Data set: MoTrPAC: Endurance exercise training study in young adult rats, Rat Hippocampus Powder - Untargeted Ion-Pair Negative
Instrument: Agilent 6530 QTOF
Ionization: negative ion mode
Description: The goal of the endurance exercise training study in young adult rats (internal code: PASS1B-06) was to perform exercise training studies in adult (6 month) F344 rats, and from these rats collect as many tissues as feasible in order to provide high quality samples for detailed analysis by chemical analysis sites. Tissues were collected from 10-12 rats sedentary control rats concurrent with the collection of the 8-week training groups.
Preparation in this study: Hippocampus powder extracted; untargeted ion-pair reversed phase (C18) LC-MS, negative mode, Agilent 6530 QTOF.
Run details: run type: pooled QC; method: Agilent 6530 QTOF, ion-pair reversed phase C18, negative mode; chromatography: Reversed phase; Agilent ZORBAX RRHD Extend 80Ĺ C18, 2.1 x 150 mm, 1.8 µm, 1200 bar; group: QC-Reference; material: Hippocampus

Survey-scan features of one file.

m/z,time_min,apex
558.329,13.49,1.0e4
555.354,13.49,5.1e3
447.134,13.59,5.2e3
448.174,13.64,8.2e3
359.184,13.67,6.2e3
277.181,13.69,1.6e4
362.158,13.69,1.1e4
537.343,13.75,9.1e3
838.543,13.77,7.6e3
542.334,13.79,6.0e5
539.359,13.79,4.5e5
61.989,13.79,2.0e5
1019.702,13.79,3.1e4
146.966,13.79,1.4e4
621.361,13.79,1.1e4
515.314,13.79,1.1e4
141.017,13.79,8.3e3
525.343,13.79,5.6e3
59.014,13.90,1.1e4
367.213,13.92,9.3e3
411.249,13.97,5.7e3
911.763,14.04,6.5e3
826.786,14.04,6.2e3
656.831,14.07,5.5e3
571.853,14.07,4.9e3
996.740,14.09,6.0e3
1081.683,14.14,6.0e3
571.836,14.14,5.3e3
996.709,14.20,6.2e3
741.784,14.22,6.3e3
553.283,14.22,5.7e3
982.953,14.25,1.9e4
741.779,14.29,6.9e3
911.732,14.29,6.0e3
656.802,14.29,5.2e3
470.243,14.30,2.0e4
146.961,14.30,1.4e4
996.696,14.30,6.5e3
571.828,14.32,5.3e3
471.245,14.35,6.3e3
529.333,14.39,9.4e3
265.137,14.40,1.9e4
552.062,14.42,8.3e3
130.940,14.42,6.9e3
389.292,14.42,6.6e3
379.142,14.42,5.2e3
297.141,14.44,9.0e4
326.181,14.44,3.3e4
561.335,14.44,1.9e4
298.144,14.44,1.6e4
382.115,14.44,1.5e4
467.089,14.44,8.1e3
637.039,14.44,7.4e3
806.988,14.44,6.3e3
124.980,14.45,2.4e4
801.956,14.45,7.1e3
327.185,14.50,5.6e3
656.811,14.52,5.9e3
389.297,14.54,7.8e3
996.711,14.54,5.1e3
581.314,14.55,8.3e3
982.962,14.57,2.6e5
979.987,14.57,1.2e5
309.165,14.57,5.9e3
808.573,14.59,6.5e3
651.062,14.60,1.1e4
312.164,14.62,4.1e4
821.012,14.62,7.3e3
900.236,14.62,4.9e3
575.373,14.67,4.3e4
312.172,14.67,4.2e4
421.226,14.67,3.0e4
301.166,14.67,2.1e4
361.187,14.67,2.1e4
481.123,14.67,1.6e4
980.016,14.67,1.3e4
313.169,14.67,1.2e4
393.171,14.67,1.2e4
651.079,14.67,1.2e4
821.034,14.67,8.2e3
645.326,14.67,7.9e3
557.429,14.67,6.9e3
730.304,14.67,6.2e3
900.259,14.67,5.6e3
396.146,14.68,3.4e4
124.984,14.68,2.5e4
566.100,14.68,1.3e4
736.056,14.68,9.2e3
623.344,14.68,7.2e3
199.170,14.68,7.0e3
389.309,14.68,5.9e3
990.992,14.68,4.9e3
297.153,14.70,6.2e3
619.289,14.73,3.4e4
529.292,14.73,5.3e3
704.262,14.75,7.9e3
808.597,14.77,7.2e3
656.831,14.77,5.0e3
741.809,14.77,5.0e3
653.301,14.80,8.7e3
